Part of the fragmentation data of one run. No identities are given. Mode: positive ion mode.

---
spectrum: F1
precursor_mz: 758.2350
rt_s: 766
mz_array: [147.0701,149.0499,207.0385,221.0906,267.0072,281.0583,282.0590,326.9744,341.0258,342.0266]
intensity_array: [356,229,185,320,124,1000,226,286,512,124]

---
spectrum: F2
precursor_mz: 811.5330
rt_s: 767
mz_array: [293.2159,315.1123,333.1237,439.2765,519.4126,520.4166,585.3354,665.4737,666.4777,811.5323]
intensity_array: [212,768,75,80,1000,296,196,353,113,792]

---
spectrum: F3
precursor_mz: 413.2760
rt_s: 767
mz_array: [88.0259,116.0552,135.0938,157.0737,171.0069,189.0205,301.1472,302.1497,326.9745,413.2735]
intensity_array: [138,196,564,93,278,1000,930,217,131,400]

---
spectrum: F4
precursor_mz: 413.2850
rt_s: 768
mz_array: [88.0271,116.0572,135.0943,151.0919,153.1284,171.0092,189.0216,190.0259,301.1461,302.1535]
intensity_array: [49,160,213,49,56,327,990,90,1000,235]

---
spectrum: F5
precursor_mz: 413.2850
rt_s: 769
mz_array: [73.0484,88.0231,116.0573,135.0934,136.0860,171.0130,189.0217,267.0034,301.1487,302.1499]
intensity_array: [110,73,255,154,63,242,968,195,1000,271]

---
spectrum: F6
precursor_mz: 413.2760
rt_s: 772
mz_array: [116.0524,116.0611,133.0358,135.0962,143.0750,189.0225,267.0028,268.0014,301.1486,326.9680]
intensity_array: [329,354,146,1000,232,835,279,226,858,526]

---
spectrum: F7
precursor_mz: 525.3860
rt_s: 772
mz_array: [323.2260,339.2211,381.2689,382.2752,525.3867]
intensity_array: [44,9,368,45,1000]

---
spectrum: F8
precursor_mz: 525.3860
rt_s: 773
mz_array: [323.2264,324.2365,341.2362,381.2699,382.2719,525.3869]
intensity_array: [42,9,7,326,49,1000]

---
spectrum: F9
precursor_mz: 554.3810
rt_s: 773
mz_array: [271.1505,287.1510,373.1676,374.0921,390.2260,419.2417,513.4290,515.2719,552.4898,554.3807]
intensity_array: [14,10,10,8,9,14,14,10,11,1000]

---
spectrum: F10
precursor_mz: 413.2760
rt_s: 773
mz_array: [88.0243,95.0886,116.0562,129.0804,135.0941,189.0226,301.1460,326.9595,326.9776,327.9705]
intensity_array: [110,117,463,137,1000,281,351,132,350,103]

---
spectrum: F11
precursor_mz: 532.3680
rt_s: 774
mz_array: [138.0708,156.0825,170.0071,319.1313,321.1291,331.1305,333.1334,365.1183,367.1174,532.3666]
intensity_array: [1000,53,62,517,164,316,86,129,69,987]

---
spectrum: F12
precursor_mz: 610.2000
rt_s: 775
mz_array: [73.0502,147.0699,149.0499,221.0901,267.0062,268.0065,268.9907,281.0576,355.0777,400.9937]
intensity_array: [260,345,211,560,1000,207,364,733,387,323]

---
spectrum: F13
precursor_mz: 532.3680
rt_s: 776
mz_array: [81.0485,138.0704,170.0061,304.1195,319.1302,321.1327,331.1311,333.1295,365.1174,532.3691]
intensity_array: [107,1000,131,87,730,157,657,176,305,991]

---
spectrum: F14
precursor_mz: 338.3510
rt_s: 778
mz_array: [69.0734,79.0578,81.0734,83.0892,93.0735,95.0891,97.0685,97.1049,107.0893,121.1052]
intensity_array: [594,485,618,1000,852,889,439,681,577,375]

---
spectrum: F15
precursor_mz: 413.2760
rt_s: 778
mz_array: [81.0696,88.0252,116.0577,135.0959,189.0226,219.1768,301.1527,326.9763,327.9703,328.9709]
intensity_array: [181,278,486,595,200,206,119,1000,217,329]

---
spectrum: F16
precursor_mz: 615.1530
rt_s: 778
mz_array: [147.0678,149.0710,221.0900,222.0915,223.0904,268.0074,269.0033,270.9982,283.0582,615.1533]
intensity_array: [6,6,9,6,6,6,18,6,9,1000]

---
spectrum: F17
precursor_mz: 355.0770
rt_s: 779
mz_array: [73.0509,74.0526,116.0603,222.9406,250.9762,251.9746,252.9558,267.0115,268.0053,268.9896]
intensity_array: [764,150,112,218,1000,359,295,638,167,318]

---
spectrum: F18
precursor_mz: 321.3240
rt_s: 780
mz_array: [81.0728,83.0891,93.0744,95.0886,97.1043,107.0899,109.1056,248.9959,265.0287,281.0597]
intensity_array: [726,403,443,1000,366,344,406,908,644,368]

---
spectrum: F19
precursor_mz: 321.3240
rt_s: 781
mz_array: [67.0573,79.0582,81.0728,83.0877,93.0729,95.0885,109.1050,248.9942,265.0262,281.0596]
intensity_array: [362,379,744,451,727,918,600,1000,854,367]

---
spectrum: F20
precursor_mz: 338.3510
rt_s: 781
mz_array: [69.0732,79.0576,81.0731,83.0891,93.0734,95.0888,97.0683,97.1045,107.0892,121.1049]
intensity_array: [591,581,729,1000,993,955,498,884,667,475]

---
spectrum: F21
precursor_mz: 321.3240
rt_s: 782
mz_array: [69.0731,79.0572,81.0738,83.0879,95.0898,191.0072,248.9967,265.0271,266.0262,281.0593]
intensity_array: [177,169,271,165,159,173,1000,618,169,318]

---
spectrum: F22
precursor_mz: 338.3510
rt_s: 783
mz_array: [69.0728,79.0575,81.0733,83.0892,93.0732,95.0891,97.0685,97.1048,107.0896,121.1048]
intensity_array: [657,568,672,1000,922,970,541,936,664,548]

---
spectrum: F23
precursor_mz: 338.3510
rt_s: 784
mz_array: [69.0739,79.0578,81.0738,83.0895,93.0739,95.0894,97.0688,97.1052,107.0893,121.1051]
intensity_array: [403,450,732,1000,778,840,408,664,509,386]

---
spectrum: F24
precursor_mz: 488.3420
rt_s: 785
mz_array: [138.0688,147.0723,149.0508,326.9653,384.9634,385.9682,386.9553,400.9930,401.9902,402.9966]
intensity_array: [404,726,281,258,960,257,265,1000,366,312]

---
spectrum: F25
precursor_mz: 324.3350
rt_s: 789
mz_array: [84.0843,86.0998,87.1037,112.0790,140.1124,142.1277,156.1423,170.1601,250.9938,324.3335]
intensity_array: [17,506,22,22,17,26,30,14,24,1000]

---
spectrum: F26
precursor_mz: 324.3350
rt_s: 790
mz_array: [86.0999,87.1043,140.1134,142.1280,156.1394,250.9860,252.9660,267.0202,283.0557,324.3338]
intensity_array: [463,25,15,13,32,51,11,22,11,1000]

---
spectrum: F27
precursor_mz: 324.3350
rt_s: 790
mz_array: [86.0999,87.1024,140.1120,142.1272,156.1426,250.9851,252.9599,267.0096,283.0542,324.3338]
intensity_array: [440,16,29,33,24,50,13,18,14,1000]

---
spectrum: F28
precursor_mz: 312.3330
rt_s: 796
mz_array: [72.0483,100.0788,102.0944,114.0931,116.1108,117.1140,130.1272,144.1437,158.1555,312.3334]
intensity_array: [42,21,54,10,102,7,40,12,10,1000]

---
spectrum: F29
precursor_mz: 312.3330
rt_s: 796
mz_array: [71.0884,72.0481,85.1047,100.0787,102.0949,114.0952,116.1110,130.1273,144.1423,312.3333]
intensity_array: [7,60,8,28,46,7,111,37,14,1000]

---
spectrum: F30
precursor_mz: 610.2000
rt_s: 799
mz_array: [73.0502,147.0703,149.0502,221.0905,267.0061,268.0062,268.9907,281.0581,355.0778,400.9944]
intensity_array: [263,359,226,594,1000,208,375,697,397,334]

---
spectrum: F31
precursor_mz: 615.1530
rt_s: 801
mz_array: [147.0665,267.0055,269.0021,270.9913,281.0572,283.0538,398.1501,615.1518]
intensity_array: [8,9,10,6,8,9,6,1000]

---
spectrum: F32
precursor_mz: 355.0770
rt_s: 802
mz_array: [73.0490,116.0577,165.9789,229.0424,250.9737,251.9764,252.9502,253.9517,267.0025,268.9877]
intensity_array: [810,233,158,101,875,109,319,109,1000,231]

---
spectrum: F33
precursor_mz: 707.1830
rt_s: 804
mz_array: [540.3344,707.1826]
intensity_array: [6,1000]

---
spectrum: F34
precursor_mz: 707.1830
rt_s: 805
mz_array: [539.3307,707.1833]
intensity_array: [11,1000]

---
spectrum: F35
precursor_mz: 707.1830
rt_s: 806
mz_array: [149.0482,267.9886,282.0529,328.9756,354.3826,401.0220,419.1840,540.3025,557.3732,707.1843]
intensity_array: [8,12,9,7,9,7,8,8,16,1000]

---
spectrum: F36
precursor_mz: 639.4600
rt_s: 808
mz_array: [169.0509,187.0629,267.1986,268.2031,413.2596,414.2650,438.2047,493.3953,494.3984,639.4568]
intensity_array: [84,113,949,102,557,99,44,1000,255,964]

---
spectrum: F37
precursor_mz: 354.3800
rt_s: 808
mz_array: [83.0887,88.0805,102.0943,116.1092,186.1890,187.1940,188.1981,250.9733,267.0073,354.3805]
intensity_array: [35,253,93,52,852,32,33,53,45,1000]

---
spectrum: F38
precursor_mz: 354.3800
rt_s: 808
mz_array: [73.0515,88.0792,97.1079,102.0933,130.0871,186.1903,187.1937,227.0822,250.9691,354.3799]
intensity_array: [93,151,36,180,31,792,44,42,62,1000]

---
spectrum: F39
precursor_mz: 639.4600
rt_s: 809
mz_array: [89.0608,169.0504,187.0634,267.1998,268.2007,413.2597,414.2617,493.3958,494.3968,639.4545]
intensity_array: [46,44,82,812,78,569,89,1000,279,948]

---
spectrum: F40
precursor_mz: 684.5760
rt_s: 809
mz_array: [71.0874,85.1061,87.0469,89.0634,97.1049,113.1378,117.0961,133.0897,134.0917,177.1181]
intensity_array: [224,206,60,1000,83,48,67,604,110,87]

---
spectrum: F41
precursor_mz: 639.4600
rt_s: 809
mz_array: [89.0633,169.0515,267.2001,268.2010,413.2607,414.2619,438.2067,493.3957,494.3991,639.4577]
intensity_array: [122,72,888,86,612,86,91,913,163,1000]

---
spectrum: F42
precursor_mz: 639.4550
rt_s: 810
mz_array: [85.1040,89.0639,133.0912,267.2005,413.2600,414.2603,472.1912,493.3945,494.3996,639.4543]
intensity_array: [105,467,247,792,540,104,97,1000,222,795]

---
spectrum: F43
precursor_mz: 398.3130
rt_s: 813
mz_array: [115.0589,117.0614,130.0686,132.0850,142.0686,143.0774,144.0799,160.0806,161.0856,398.3138]
intensity_array: [52,31,50,128,34,925,86,452,33,1000]

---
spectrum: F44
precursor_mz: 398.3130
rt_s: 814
mz_array: [115.0585,117.0613,130.0701,132.0840,142.0687,143.0772,144.0811,160.0797,161.0845,398.3146]
intensity_array: [54,48,65,107,28,848,94,343,44,1000]

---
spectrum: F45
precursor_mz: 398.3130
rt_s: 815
mz_array: [115.0571,118.0671,130.0694,132.0849,133.0869,142.0644,143.0773,144.0803,160.0809,398.3141]
intensity_array: [59,20,40,93,20,23,758,102,301,1000]

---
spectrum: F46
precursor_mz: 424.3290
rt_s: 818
mz_array: [115.0583,130.0690,132.0844,142.0697,143.0771,144.0808,159.0717,160.0805,214.0906,424.3305]
intensity_array: [80,79,95,625,951,86,68,396,52,1000]

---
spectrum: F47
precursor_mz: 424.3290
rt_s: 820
mz_array: [115.0584,130.0699,132.0847,142.0696,143.0768,144.0815,159.0719,160.0810,214.0927,424.3298]
intensity_array: [75,38,85,598,795,69,66,304,40,1000]

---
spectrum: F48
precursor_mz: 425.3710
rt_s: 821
mz_array: [115.0574,132.0862,142.0703,143.0767,144.0818,159.0719,160.0801,161.0858,165.0966,425.3683]
intensity_array: [40,28,230,333,38,53,126,30,26,1000]

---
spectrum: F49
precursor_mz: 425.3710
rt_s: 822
mz_array: [81.0721,115.0575,142.0690,143.0771,144.0811,158.0676,159.0715,160.0790,165.0964,425.3687]
intensity_array: [15,32,135,188,24,16,24,89,23,1000]

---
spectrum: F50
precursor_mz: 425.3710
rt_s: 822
mz_array: [109.1037,115.0585,133.0564,142.0687,143.0766,144.0831,158.0644,160.0786,214.0895,425.3683]
intensity_array: [16,24,12,77,128,16,12,25,13,1000]

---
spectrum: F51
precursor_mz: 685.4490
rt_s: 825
mz_array: [133.1022,246.0904,304.1083,363.2155,532.3956,539.1124,576.3387,655.5073,666.3967,685.4487]
intensity_array: [9,16,10,10,10,14,11,9,14,1000]

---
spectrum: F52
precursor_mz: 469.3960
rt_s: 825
mz_array: [172.1214,197.9477,228.9170,253.0877,261.8957,278.0981,280.1015,281.1018,314.0877,469.3967]
intensity_array: [28,46,30,20,83,27,160,50,39,1000]

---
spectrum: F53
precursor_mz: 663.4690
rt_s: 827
mz_array: [327.0847,328.0883,383.1478,384.1507,439.2112,440.2143,495.2748,496.2775,551.3382,552.3416]
intensity_array: [334,37,584,112,892,211,1000,318,107,37]

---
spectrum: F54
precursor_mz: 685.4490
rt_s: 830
mz_array: [417.8713,531.3983,637.6557,685.4467]
intensity_array: [9,11,11,1000]

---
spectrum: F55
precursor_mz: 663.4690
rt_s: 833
mz_array: [327.0841,328.0873,383.1473,384.1500,439.2103,440.2137,495.2734,496.2766,551.3362,552.3397]
intensity_array: [342,49,583,126,874,245,1000,347,137,46]

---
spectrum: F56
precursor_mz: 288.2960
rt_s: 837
mz_array: [70.0704,85.1047,88.0783,104.0752,106.0901,152.0668,189.9904,250.9928,270.2891,288.2958]
intensity_array: [142,41,1000,41,708,44,52,45,68,295]

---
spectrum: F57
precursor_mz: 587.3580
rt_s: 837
mz_array: [224.0556,278.1025,373.1777,375.1771,385.1774,386.1803,387.1769,419.1671,420.1690,421.1647]
intensity_array: [88,128,344,103,1000,165,355,682,147,327]

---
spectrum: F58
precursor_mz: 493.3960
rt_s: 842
mz_array: [79.0572,116.0592,138.0425,172.1211,194.1063,194.1176,267.2149,327.0840,383.1476,493.4001]
intensity_array: [146,396,285,463,537,162,148,157,229,1000]

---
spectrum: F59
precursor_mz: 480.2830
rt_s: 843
mz_array: [170.0161,171.0251,251.0908,266.1023,278.1026,279.1068,280.1016,281.1054,312.0912,314.0893]
intensity_array: [89,101,115,131,1000,160,472,49,265,126]

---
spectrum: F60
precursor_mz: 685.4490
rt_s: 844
mz_array: [127.0367,175.1495,220.0567,266.9897,373.2924,374.2974,460.2235,589.4058,680.5722,685.4482]
intensity_array: [22,25,24,25,137,49,21,24,41,1000]

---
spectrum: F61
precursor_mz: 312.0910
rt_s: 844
mz_array: [89.9374,105.0728,107.0900,115.9582,155.9871,170.0133,171.0271,172.0103,173.0274,278.1016]
intensity_array: [494,618,927,467,527,653,1000,469,516,392]

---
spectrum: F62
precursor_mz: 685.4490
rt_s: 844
mz_array: [97.1039,131.0834,135.1221,303.0764,347.2331,352.3330,373.2910,543.2822,596.9496,685.4495]
intensity_array: [81,132,92,73,74,123,638,87,86,1000]

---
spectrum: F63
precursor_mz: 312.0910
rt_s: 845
mz_array: [79.0581,93.0693,93.0801,102.9522,105.0736,107.0884,149.0096,170.0118,171.0269,278.1102]
intensity_array: [600,309,316,306,582,997,368,304,1000,348]

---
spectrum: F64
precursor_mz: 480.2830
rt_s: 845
mz_array: [170.0165,171.0261,172.0230,251.0910,266.1005,278.1028,279.1074,280.1015,312.0916,314.0900]
intensity_array: [83,94,54,91,73,1000,151,428,268,111]

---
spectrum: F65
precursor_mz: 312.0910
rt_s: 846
mz_array: [91.0566,105.0746,107.0917,115.9596,169.0036,170.0127,171.0291,173.0225,251.1025,278.1078]
intensity_array: [545,581,755,387,297,341,1000,540,316,536]

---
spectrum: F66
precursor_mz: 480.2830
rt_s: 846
mz_array: [170.0174,171.0260,173.0286,251.0908,266.1029,278.1035,279.1074,280.1021,312.0919,314.0892]
intensity_array: [100,89,44,79,52,1000,153,445,232,107]

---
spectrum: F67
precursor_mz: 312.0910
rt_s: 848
mz_array: [91.0578,93.0738,107.0874,117.9581,145.0081,170.0029,171.0261,172.0280,181.0060,278.1012]
intensity_array: [638,407,1000,291,333,322,404,395,357,589]

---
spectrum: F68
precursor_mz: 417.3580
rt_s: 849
mz_array: [79.0557,94.0668,95.0886,109.0804,110.0827,121.0801,122.0835,139.0909,140.0941,161.0267]
intensity_array: [20,30,28,151,20,1000,82,469,34,21]

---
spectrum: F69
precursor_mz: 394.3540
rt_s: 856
mz_array: [106.0702,134.1010,135.1029,295.2366,322.2583,323.2683,394.3558]
intensity_array: [68,876,95,22,89,70,1000]

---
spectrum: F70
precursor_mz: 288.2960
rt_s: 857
mz_array: [70.0683,88.0796,106.0896,149.1106,179.0060,244.2749,248.9950,269.9865,270.2923,288.2949]
intensity_array: [201,1000,932,77,83,151,226,80,261,434]

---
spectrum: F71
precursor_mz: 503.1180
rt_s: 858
mz_array: [147.0706,149.0511,221.0904,248.9993,265.0284,281.0577,282.0570,283.0516,326.9799,332.1536]
intensity_array: [437,302,219,163,312,1000,311,153,268,119]

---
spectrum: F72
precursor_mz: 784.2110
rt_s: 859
mz_array: [124.0865,746.4613,782.2112,784.2028]
intensity_array: [11,8,53,1000]

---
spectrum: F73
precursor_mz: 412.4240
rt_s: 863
mz_array: [95.0896,116.9795,159.0278,171.0263,212.2424,213.2451,227.2061,230.2537,231.2568,394.4093]
intensity_array: [32,27,84,54,292,23,89,1000,130,22]

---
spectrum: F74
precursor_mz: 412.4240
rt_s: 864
mz_array: [95.0897,159.0262,171.0284,212.2422,213.2448,226.2213,227.2082,230.2537,231.2569,394.4134]
intensity_array: [28,37,25,257,27,22,102,1000,127,25]

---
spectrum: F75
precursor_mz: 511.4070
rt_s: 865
mz_array: [116.0571,117.0614,172.1202,173.1259,174.1228,204.0933,238.0574,302.0097,396.3153,511.4078]
intensity_array: [33,6,117,18,10,11,9,11,7,1000]

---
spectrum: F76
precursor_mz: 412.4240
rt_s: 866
mz_array: [159.0280,171.0251,212.2428,213.2460,226.2201,227.2071,230.2538,231.2563]
intensity_array: [24,23,244,37,25,79,1000,138]

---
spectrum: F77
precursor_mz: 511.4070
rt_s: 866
mz_array: [116.0581,140.1404,172.1191,173.1218,174.1198,204.0956,236.0354,282.8365,302.0002,511.4081]
intensity_array: [51,15,207,41,20,59,14,11,20,1000]

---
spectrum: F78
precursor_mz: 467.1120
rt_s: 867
mz_array: [125.0481,133.0793,135.0948,198.1946,240.2386,258.0405,298.3217,429.2579,451.3789,467.1132]
intensity_array: [33,33,63,38,56,38,79,33,34,1000]

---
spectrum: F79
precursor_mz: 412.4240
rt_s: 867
mz_array: [95.0882,109.1047,159.0286,212.2426,227.2070,230.2540,231.2564]
intensity_array: [30,25,22,242,88,1000,170]

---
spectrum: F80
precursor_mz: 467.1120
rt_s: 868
mz_array: [95.0888,116.0631,131.9999,153.1083,198.1963,201.8126,205.1156,231.2565,298.3181,467.1127]
intensity_array: [38,29,34,35,35,32,34,44,35,1000]

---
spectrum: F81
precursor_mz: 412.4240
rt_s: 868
mz_array: [95.0912,109.1056,159.0289,212.2441,213.2461,227.2056,230.2533,231.2575]
intensity_array: [26,30,32,216,50,94,1000,127]

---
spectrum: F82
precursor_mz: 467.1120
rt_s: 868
mz_array: [131.0399,171.0133,189.0332,224.0564,240.2372,258.0537,286.0983,312.0788,416.9415,467.1144]
intensity_array: [31,26,24,55,26,29,32,46,30,1000]

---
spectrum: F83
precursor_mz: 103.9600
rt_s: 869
mz_array: [65.0423,67.0570,77.0396,79.0612,91.0683,92.0532,93.0736]
intensity_array: [708,217,453,245,217,1000,311]

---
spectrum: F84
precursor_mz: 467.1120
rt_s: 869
mz_array: [201.8469,214.2548,226.0509,229.0320,298.3100,306.7989,354.3249,382.0861,450.5427,467.1111]
intensity_array: [54,39,39,43,39,48,70,49,52,1000]

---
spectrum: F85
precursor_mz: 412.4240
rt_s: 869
mz_array: [95.0889,108.9191,116.0566,159.0268,171.0289,212.2420,227.2027,228.2102,230.2537,231.2552]
intensity_array: [32,31,31,96,51,197,151,32,1000,96]

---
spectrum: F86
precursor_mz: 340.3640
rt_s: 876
mz_array: [71.0905,84.0301,88.0796,93.0768,97.1060,102.0965,103.0950,105.0622,116.1111,340.3649]
intensity_array: [80,97,452,90,87,187,146,75,121,1000]

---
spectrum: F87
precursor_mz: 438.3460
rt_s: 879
mz_array: [115.0573,130.0717,132.0873,142.0693,143.0765,144.0810,159.0720,160.0803,161.0843,438.3458]
intensity_array: [122,27,42,1000,474,62,27,179,26,336]

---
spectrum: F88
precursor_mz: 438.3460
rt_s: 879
mz_array: [115.0585,116.0556,130.0686,132.0845,142.0696,143.0765,144.0818,160.0806,438.3453]
intensity_array: [142,21,29,48,1000,517,69,196,367]

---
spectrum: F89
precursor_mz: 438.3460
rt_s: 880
mz_array: [115.0578,130.0685,132.0837,142.0694,143.0765,144.0823,160.0795,161.0845,438.3454]
intensity_array: [120,26,44,1000,511,56,170,21,409]

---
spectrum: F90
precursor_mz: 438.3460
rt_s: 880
mz_array: [115.0584,130.0698,132.0845,142.0692,143.0760,144.0819,159.0738,160.0807,438.3460]
intensity_array: [133,29,40,1000,471,40,27,170,400]

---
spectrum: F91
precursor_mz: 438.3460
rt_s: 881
mz_array: [115.0578,116.0611,130.0703,132.0837,142.0694,143.0767,144.0819,160.0800,438.3462]
intensity_array: [97,21,22,39,1000,478,51,161,342]

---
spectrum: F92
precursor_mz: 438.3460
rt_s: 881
mz_array: [115.0585,116.0574,130.0687,132.0851,142.0694,143.0767,144.0821,160.0807,438.3458]
intensity_array: [99,21,23,47,1000,451,55,150,340]

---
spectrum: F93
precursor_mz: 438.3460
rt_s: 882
mz_array: [115.0578,116.0574,130.0685,132.0849,142.0690,143.0758,144.0825,160.0805,438.3453]
intensity_array: [175,25,20,54,1000,500,64,133,376]

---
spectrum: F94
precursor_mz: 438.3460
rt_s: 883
mz_array: [115.0571,117.0587,130.0711,132.0837,142.0693,143.0755,144.0816,159.0740,160.0814,438.3444]
intensity_array: [112,24,25,29,1000,469,74,24,214,352]

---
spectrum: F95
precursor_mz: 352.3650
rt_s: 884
mz_array: [84.0858,86.1003,87.1016,112.0775,143.1233,156.1419,170.1594,213.0099,333.8275,352.3652]
intensity_array: [8,277,17,11,8,37,8,8,8,1000]

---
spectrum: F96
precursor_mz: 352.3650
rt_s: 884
mz_array: [86.1004,87.1018,95.0936,112.0778,156.1437,170.1562,213.0030,229.0416,230.0404,352.3653]
intensity_array: [286,11,10,16,9,8,7,11,8,1000]

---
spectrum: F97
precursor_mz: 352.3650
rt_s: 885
mz_array: [71.0850,84.0839,85.1038,86.0996,112.0811,142.1256,156.1416,213.0098,270.0685,352.3649]
intensity_array: [10,13,14,239,19,23,34,21,13,1000]

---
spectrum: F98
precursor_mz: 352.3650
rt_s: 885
mz_array: [86.1004,87.1040,87.9798,140.1081,142.1258,156.1436,170.1563,213.0138,270.0658,352.3649]
intensity_array: [297,27,9,11,18,34,11,9,14,1000]

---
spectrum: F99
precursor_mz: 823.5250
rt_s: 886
mz_array: [308.0721,487.1453,488.1505,532.3260,549.3570,599.2718,600.2753,711.3982,712.4020,823.5250]
intensity_array: [33,202,36,28,31,367,89,490,192,1000]

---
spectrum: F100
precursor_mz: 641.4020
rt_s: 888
mz_array: [427.2253,428.2353,429.2261,439.2244,440.2364,441.2250,473.2141,474.2216,475.2148,476.2166]
intensity_array: [985,397,380,786,293,287,1000,311,505,114]

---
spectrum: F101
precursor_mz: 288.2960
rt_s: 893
mz_array: [70.0691,71.0880,85.1085,88.0799,106.0901,150.0521,178.9705,205.0231,238.9721,288.2985]
intensity_array: [208,100,111,1000,675,121,233,193,84,527]

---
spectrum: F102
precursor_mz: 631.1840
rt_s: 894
mz_array: [115.0896,225.0596,265.2767,284.0569,371.2663,441.2329,442.2491,476.2035,500.7755,631.1835]
intensity_array: [12,18,12,8,12,7,6,8,18,1000]

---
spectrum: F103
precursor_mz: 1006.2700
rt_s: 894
mz_array: [1004.2632,1006.2619]
intensity_array: [31,1000]

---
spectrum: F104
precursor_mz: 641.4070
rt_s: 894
mz_array: [224.0555,427.2255,428.2358,429.2286,439.2267,440.2353,441.2261,473.2150,474.2204,475.2139]
intensity_array: [94,512,200,181,1000,306,386,865,286,387]

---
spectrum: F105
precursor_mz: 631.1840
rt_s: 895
mz_array: [115.0929,176.1482,264.2867,268.9954,287.0404,323.1859,367.1413,442.2500,443.2453,631.1835]
intensity_array: [17,7,8,7,9,14,8,9,10,1000]

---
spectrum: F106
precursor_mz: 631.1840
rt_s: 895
mz_array: [97.1132,138.0641,214.0726,354.0527,360.8626,368.3942,442.2621,517.2502,587.0128,631.1838]
intensity_array: [6,13,6,11,10,6,10,7,6,1000]

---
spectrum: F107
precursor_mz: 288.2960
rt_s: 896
mz_array: [68.0551,70.0649,88.0799,106.0894,107.0978,118.0883,179.0092,248.9924,250.9695,288.2919]
intensity_array: [128,183,1000,807,123,123,239,128,224,346]

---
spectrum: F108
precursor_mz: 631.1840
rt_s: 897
mz_array: [138.0719,269.0414,323.1851,347.4024,353.2458,430.2385,442.2273,453.7376,600.3668,631.1825]
intensity_array: [29,49,28,27,37,31,27,22,25,1000]

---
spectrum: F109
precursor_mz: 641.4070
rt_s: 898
mz_array: [224.0554,427.2252,428.2368,429.2276,439.2264,440.2321,441.2264,473.2155,474.2213,475.2130]
intensity_array: [80,260,136,125,1000,313,354,785,222,397]

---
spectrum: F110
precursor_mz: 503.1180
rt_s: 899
mz_array: [147.0685,149.0473,265.0220,266.0274,281.0589,282.0544,283.0500,326.9726,327.9734,328.9837]
intensity_array: [397,173,244,103,1000,218,177,290,134,96]

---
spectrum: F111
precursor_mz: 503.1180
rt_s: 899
mz_array: [147.0725,148.0682,149.0517,203.2598,248.9818,265.0313,281.0572,282.0678,326.9687,328.9631]
intensity_array: [248,183,343,226,271,373,1000,176,178,216]

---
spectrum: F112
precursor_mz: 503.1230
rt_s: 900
mz_array: [147.0692,148.0727,149.0511,248.9938,265.0225,281.0566,282.0493,283.0620,326.9751,328.9654]
intensity_array: [622,215,465,463,547,1000,327,234,429,224]

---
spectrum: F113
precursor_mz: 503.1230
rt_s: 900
mz_array: [73.0483,147.0692,149.0488,248.9937,265.0254,266.0318,281.0610,283.0576,326.9765,465.2061]
intensity_array: [177,401,295,281,439,245,1000,154,193,212]

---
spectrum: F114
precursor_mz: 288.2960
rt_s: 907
mz_array: [68.0491,70.0702,85.1077,88.0795,103.1009,106.0891,117.0709,187.1281,248.9922,270.2823]
intensity_array: [36,160,111,373,93,1000,47,33,84,115]

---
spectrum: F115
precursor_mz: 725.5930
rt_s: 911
mz_array: [425.3243,443.3338,444.3376,445.3384,725.5938]
intensity_array: [42,1000,225,20,833]

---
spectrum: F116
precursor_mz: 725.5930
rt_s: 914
mz_array: [425.3263,443.3337,444.3366,725.5930]
intensity_array: [37,1000,213,881]

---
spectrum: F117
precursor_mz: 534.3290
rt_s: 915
mz_array: [170.0176,223.0461,320.1508,322.1485,330.1338,332.1502,333.1541,334.1494,366.1393,368.1366]
intensity_array: [73,52,317,99,59,1000,143,361,308,119]

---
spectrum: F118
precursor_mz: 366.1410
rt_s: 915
mz_array: [107.0931,115.9583,142.9804,155.9975,169.0115,170.0166,172.0362,256.2702,312.3462,334.1480]
intensity_array: [467,659,438,416,416,1000,688,360,342,346]

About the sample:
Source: Burkholderia glumae
Mass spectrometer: Xevo G2 Q-Tof
Preparation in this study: Extracts from agar cultures analysed by LC-MS on a Xevo G2 Q-Tof, centroid data; three injections per sample.
Study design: Bacillus velezensis was grown alone and in co-culture with the pathogens Burkholderia glumae, Gaeumannomyces graminis and Rhizoctonia solani on LB or PDA. Extracts from monocultures, co-culture zones and interaction zones were compared with medium blanks to study metabolites produced during antagonism.
Project: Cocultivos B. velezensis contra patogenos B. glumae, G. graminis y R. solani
